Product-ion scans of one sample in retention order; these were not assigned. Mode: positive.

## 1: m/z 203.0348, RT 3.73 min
#m/z,Relative intensity (%)
105.0343,56
116.0095,52
128.0797,43
130.0868,54
134.9673,9
139.9603,55
143.9959,60
144.1044,49
162.0085,100
169.1301,26
175.1031,53
177.7995,50
178.9998,48
179.0557,50
180.0121,55
180.1695,7
190.8183,60
190.9969,47
191.1920,28
192.0755,56

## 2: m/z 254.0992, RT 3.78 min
#m/z,Relative intensity (%)
95.0806,27
105.0387,15
107.9673,25
109.0961,18
133.0892,20
135.0760,27
157.0266,20
157.9922,37
163.0770,42
172.0978,96
173.0993,28
175.1111,29
184.0681,29
195.0965,25
195.9164,24
197.1093,27
199.0541,27
199.1719,34
206.0143,23
207.2117,24
209.0700,36
211.0674,28
213.0092,30
214.2509,20
221.0668,31
231.0592,34
232.0828,25
235.0941,32
237.1471,33
239.1260,19
241.9412,25
242.1206,21
242.9380,27
247.0114,18
248.0030,31
254.1012,100

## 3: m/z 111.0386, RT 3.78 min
#m/z,Relative intensity (%)
79.0008,45
88.0220,100
96.0115,37
97.0286,38
99.0167,34
100.0248,33

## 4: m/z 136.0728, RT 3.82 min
#m/z,Relative intensity (%)
98.0639,39
114.0350,35
115.0393,40
119.0529,60
124.0548,41
134.0427,57
136.0714,100

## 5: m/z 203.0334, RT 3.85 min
#m/z,Relative intensity (%)
84.9584,17
101.0614,19
114.0563,22
131.0374,19
142.9753,7
143.0157,24
143.9971,100
160.9825,19
162.0102,21
168.0176,25
179.1249,24
180.0147,19
180.0948,26
181.0352,17
181.0887,25
183.0686,17
187.1368,26
190.0830,5
197.0143,22
200.1072,21
200.8617,4
201.0984,9

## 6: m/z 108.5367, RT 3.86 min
#m/z,Relative intensity (%)
79.0185,87
97.0266,100
98.0246,39
98.1349,23

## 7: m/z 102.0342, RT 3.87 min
#m/z,Relative intensity (%)
79.0173,73
84.9597,9
88.0220,100
89.0286,11
96.9704,5
97.0276,9
97.0957,6
97.1134,4
100.0301,12

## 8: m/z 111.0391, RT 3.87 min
#m/z,Relative intensity (%)
77.9985,22
79.0192,56
79.0662,12
82.0390,6
87.0014,50
88.0226,96
96.0076,27
97.0280,100
99.0133,30
101.0455,13
109.0359,31

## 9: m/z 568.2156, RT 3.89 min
#m/z,Relative intensity (%)
94.0770,66
114.9455,58
120.0856,40
172.1021,52
184.0814,42
194.0839,45
243.9460,43
254.1089,100
267.0568,34
270.1066,34
292.0282,34
305.0296,38
311.1926,41
313.9484,55
337.1033,90
338.1187,44
351.0765,54
362.6819,50
365.1348,50
375.1496,36
394.9947,45
395.0737,39
411.0511,35
414.1608,45
425.0697,39
425.1328,54
433.0773,38
435.0573,45
442.0980,35
480.9839,39
499.1740,46
515.9571,38
523.3173,38
525.0015,54
554.1963,36
559.6013,63

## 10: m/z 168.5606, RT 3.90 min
#m/z,Relative intensity (%)
84.9620,43
105.0341,100
110.9793,83
111.0086,71
116.9687,86
133.0983,43
139.0257,92
146.0080,58
146.9654,60
147.0477,38
151.0404,69
151.0698,28
151.1089,83
152.0096,71
154.0559,46
157.0538,79
159.0184,56

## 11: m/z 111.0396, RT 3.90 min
#m/z,Relative intensity (%)
87.0028,53
88.0232,100
90.0085,40
95.0242,40
96.9663,50
97.0094,47
97.0299,74
97.9941,53
99.0151,59
100.0287,33

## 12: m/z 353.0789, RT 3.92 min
#m/z,Relative intensity (%)
105.0351,53
121.1073,90
189.0098,81
190.0746,92
197.0141,65
202.1084,71
205.0136,71
225.0908,83
228.1256,62
229.0905,54
233.0375,55
243.0524,59
250.9419,53
253.0786,94
255.0466,64
258.0048,51
259.0982,73
269.2021,56
270.1064,69
282.0779,63
285.0273,60
285.0717,53
286.0789,65
287.0314,55
293.1809,54
295.0563,78
296.0954,55
296.1501,73
298.9727,74
307.1199,56
320.0793,72
330.0550,53
331.2083,62
343.0905,53
351.2084,100
351.2195,65

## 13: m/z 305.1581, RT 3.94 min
#m/z,Relative intensity (%)
121.1009,34
133.1465,54
143.9958,50
178.9467,48
179.0052,26
180.0148,58
181.0539,54
195.1018,57
196.9724,69
203.0627,48
206.0199,50
206.9713,31
209.0358,55
211.0615,33
214.9847,33
228.1979,31
237.9958,48
238.0831,43
239.1228,56
242.1669,52
247.0644,45
263.1239,40
264.0244,53
264.1310,27
264.9686,45
265.0609,36
265.0663,57
266.9399,58
276.1227,54
276.8996,49
281.0408,45
283.0339,39
289.0799,48
289.2084,25
291.9943,52
305.1566,100

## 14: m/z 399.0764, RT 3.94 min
#m/z,Relative intensity (%)
105.0475,41
149.0653,48
160.9926,36
163.0374,29
179.1249,29
236.9663,32
240.1015,37
246.9144,33
259.9921,48
260.8776,32
267.0557,37
268.0488,41
283.0941,34
313.1071,33
313.2017,31
318.1191,40
321.2010,39
329.1890,44
331.0638,29
334.1677,44
338.1007,36
340.0484,38
340.8701,34
341.0904,42
342.9693,36
354.0818,48
354.2128,36
368.3723,37
372.2324,34
374.2646,36
379.0453,44
384.1252,33
388.9684,40
397.0482,33
397.2899,29
399.0778,100

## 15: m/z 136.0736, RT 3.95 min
#m/z,Relative intensity (%)
94.0616,6
100.0109,62
109.0733,47
114.9733,55
116.9365,51
119.0443,65
124.0505,54
133.0663,70
136.0762,100

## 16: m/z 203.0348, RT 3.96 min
#m/z,Relative intensity (%)
83.0324,13
84.9603,35
94.0616,29
97.9970,47
101.0637,39
105.0333,28
106.0423,52
107.0088,38
109.0567,38
116.9645,25
117.0183,51
128.0482,15
130.0879,37
133.9668,44
135.8280,33
143.0848,38
143.9943,96
144.1045,39
157.1262,37
160.9826,29
161.0583,44
162.0118,100
163.0130,75
163.0959,8
176.9285,31
180.0255,30
186.0452,30
186.9575,31
188.0410,42
192.1803,13
197.0535,33
199.0428,45
200.0933,8
201.0619,30
201.1014,43

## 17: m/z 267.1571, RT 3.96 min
#m/z,Relative intensity (%)
86.0671,22
101.0575,25
105.0333,28
123.1178,22
136.9821,25
138.9461,18
145.0990,20
155.0670,27
155.9919,18
160.9801,28
163.1086,20
164.8398,21
172.0986,29
176.1123,20
178.0648,19
184.1031,26
186.1265,19
194.1699,22
198.0903,22
201.9679,19
203.0685,28
209.0809,27
209.1193,22
210.1239,20
210.1585,22
212.0825,31
213.1087,21
225.0911,27
227.0372,19
232.7557,26
248.1752,20
249.0435,19
249.1389,25
251.2069,23
254.1460,31
267.1590,100

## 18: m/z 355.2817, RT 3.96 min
#m/z,Relative intensity (%)
142.9754,48
160.9847,49
161.0104,56
176.8941,61
179.0718,34
182.0855,35
185.0188,50
188.0383,58
192.0921,32
197.0423,50
199.0709,55
223.0970,76
236.9604,56
244.0798,51
250.0989,34
250.9108,59
258.0978,60
268.0880,51
270.0872,60
284.9673,31
285.0580,44
294.7460,27
295.0465,56
303.2061,26
304.1069,57
307.0681,61
309.1306,42
312.0036,44
313.2094,38
314.9253,52
323.9365,52
325.1041,51
327.1614,33
332.0632,27
336.0240,34
355.2850,100

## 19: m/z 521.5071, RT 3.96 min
#m/z,Relative intensity (%)
105.0353,57
149.0592,45
172.0986,58
210.1124,61
219.0648,36
219.9485,36
229.9192,52
245.1495,42
247.9309,41
249.0467,37
264.9623,39
281.1007,48
296.0479,63
303.0296,55
308.1770,35
313.1073,57
331.1472,58
337.1048,100
366.1571,40
407.1468,37
424.5021,33
432.0067,40
433.9884,50
440.0732,43
452.9242,34
455.0338,39
475.1202,36
477.2200,40
483.1404,47
489.4850,57
498.4890,39
500.2990,34
501.1932,38
502.0437,62
518.1773,34
518.3131,46

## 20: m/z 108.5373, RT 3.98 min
#m/z,Relative intensity (%)
97.0350,15
98.0147,100
98.0344,67
99.0133,82

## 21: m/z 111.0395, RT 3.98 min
#m/z,Relative intensity (%)
77.9950,19
79.0159,37
87.0048,23
87.9065,32
88.0228,100
96.0095,26
97.0279,71
99.0122,34
100.0884,22
106.0259,24
109.0255,44

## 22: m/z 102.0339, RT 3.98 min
#m/z,Relative intensity (%)
79.0178,100
84.0100,9
84.9584,7
88.0236,72
90.0803,7
91.8876,8
91.9486,7
97.0289,43
100.0316,14

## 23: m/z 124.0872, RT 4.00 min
#m/z,Relative intensity (%)
84.0427,46
85.9324,46
88.0221,55
92.9867,56
97.9930,44
99.0271,54
113.0372,44
124.0876,100

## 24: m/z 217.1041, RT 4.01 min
#m/z,Relative intensity (%)
81.0694,21
102.9691,17
105.0305,26
107.0930,25
129.9835,19
133.9299,10
135.1126,17
135.9624,21
151.9753,12
153.0901,11
155.0174,12
159.0535,18
160.1360,16
160.9951,19
172.9864,6
174.1074,15
177.0845,17
179.0083,14
180.9416,13
189.0127,19
195.0435,21
197.0100,15
199.0371,11
199.1353,20
201.0641,12
201.1226,25
204.0518,22
206.0951,26
207.0542,28
208.9754,23
217.1046,100

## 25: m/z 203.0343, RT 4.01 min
#m/z,Relative intensity (%)
84.9602,43
105.0352,79
109.0981,47
116.0031,56
127.9649,40
139.9908,51
140.0308,22
141.0443,43
143.9965,100
150.0208,26
154.9530,87
159.0585,41
161.0355,56
162.0063,74
162.1070,46
167.0345,46
171.9446,16
178.9732,67
180.0147,20
181.0838,74
181.1529,12
183.0713,60
184.1759,60
185.0078,42
186.9519,33
186.9981,62
191.0875,59
199.0455,61
200.0144,51
200.1072,67
201.1069,44

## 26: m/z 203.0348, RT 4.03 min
#m/z,Relative intensity (%)
97.9890,82
102.9509,50
105.0290,58
105.0433,78
108.0787,81
110.0992,62
116.0008,65
120.9870,64
130.0820,42
133.0133,55
138.0590,84
140.0424,70
142.9632,42
143.9971,77
145.0174,42
158.0544,64
159.0633,82
160.9899,47
161.0908,89
162.0070,82
163.0009,84
163.0854,35
170.0724,85
175.9115,58
180.0305,61
180.9815,38
181.0243,54
183.0173,57
184.9833,96
189.1109,74
190.9747,80
191.0956,100
193.0492,57
198.1319,76
200.1060,92
201.1010,68

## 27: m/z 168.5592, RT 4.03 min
#m/z,Relative intensity (%)
85.0646,56
85.1031,62
105.0322,65
110.0074,67
110.0387,84
121.9665,36
126.9569,51
127.0824,51
127.9828,100
131.0896,67
131.9264,39
136.9446,51
139.1521,12
139.9530,15
143.0013,59
145.0006,52
146.0007,68
146.1184,18
147.9724,35
148.0498,85
149.0215,45
150.1059,53
151.1161,55
156.0611,55
156.1207,99
158.0719,74
161.0076,51
166.0568,69
167.0446,16

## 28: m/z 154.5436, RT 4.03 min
#m/z,Relative intensity (%)
81.0693,29
100.9874,36
105.0321,100
108.0435,41
109.0980,31
113.9712,34
134.0702,45
135.9205,27
136.0759,28
137.0982,29
138.0497,50
138.1174,20
139.0091,20
143.0298,47
144.0780,27
145.0102,27
146.0327,32
152.9989,45

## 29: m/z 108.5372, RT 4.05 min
#m/z,Relative intensity (%)
86.0078,100
97.0277,81
105.0126,86

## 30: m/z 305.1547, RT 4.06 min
#m/z,Relative intensity (%)
84.9600,56
97.9948,62
143.9967,64
162.0358,81
163.9395,59
165.0053,84
166.0746,91
169.0548,64
180.0277,52
187.0005,74
194.9376,65
204.0267,100
205.0418,56
212.1514,79
213.0902,56
214.0932,58
220.0747,60
226.0251,68
228.0923,74
237.0822,81
238.0781,51
239.8915,54
242.0519,80
244.1288,78
245.1706,84
248.0806,72
261.0601,60
265.1720,57
267.0596,84
282.0141,53
283.0601,59
285.1579,75
287.1388,54
289.2044,59
303.1118,54
303.1395,67

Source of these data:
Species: Homo sapiens
MS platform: maXis (Bruker Daltonics maXis series)
Preparation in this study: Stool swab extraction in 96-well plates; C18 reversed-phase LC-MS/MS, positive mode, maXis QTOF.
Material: human stool
Data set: High/Low Biomass Swab/Extraction Study - C18-LC-MS/MS - Positive polarity
